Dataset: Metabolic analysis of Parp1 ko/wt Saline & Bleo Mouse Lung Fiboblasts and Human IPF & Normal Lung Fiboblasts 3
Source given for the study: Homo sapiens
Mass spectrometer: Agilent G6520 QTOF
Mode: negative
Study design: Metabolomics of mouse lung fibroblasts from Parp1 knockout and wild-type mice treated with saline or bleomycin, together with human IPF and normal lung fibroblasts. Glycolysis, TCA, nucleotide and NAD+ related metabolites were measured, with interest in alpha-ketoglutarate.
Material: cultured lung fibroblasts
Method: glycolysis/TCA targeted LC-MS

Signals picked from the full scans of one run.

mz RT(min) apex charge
152.935 29.15 7.7e2 -
725.521 29.15 6.8e2 -
336.901 29.15 5.9e2 -
435.082 29.17 7.3e2 -
299.001 29.17 5.8e2 -
280.983 29.19 6.4e2 -
116.071 29.19 6.2e2 -
710.968 29.19 6.0e2 -
235.180 29.20 1.4e3 -
234.920 29.20 7.1e2 -
136.890 29.22 6.8e2 -
209.064 29.22 6.3e2 -
281.246 29.24 1.3e3 -
766.536 29.24 6.9e2 -
417.072 29.25 8.1e2 -
249.975 29.25 7.4e2 -
209.933 29.27 8.5e2 -
271.084 29.27 6.5e2 -
234.925 29.27 6.3e2 -
173.957 29.29 9.3e2 -
305.020 29.30 9.9e2 -
174.953 29.30 9.3e2 -
279.231 29.30 8.0e2 -
325.022 29.30 7.3e2 -
723.485 29.30 7.1e2 -
882.022 29.30 6.1e2 -
968.996 29.30 5.9e2 -
192.066 29.30 5.8e2 -
330.920 29.32 8.3e2 -
116.970 29.34 1.3e3 -
330.916 29.34 9.6e2 -
796.021 29.34 7.4e2 -
174.988 29.34 7.3e2 -
150.935 29.35 6.6e2 -
293.179 29.39 1.3e3 -
312.173 29.39 6.9e2 -
152.935 29.39 5.9e2 -
325.187 29.42 7.8e2 -
725.510 29.42 7.1e2 -
151.054 29.42 6.4e2 -
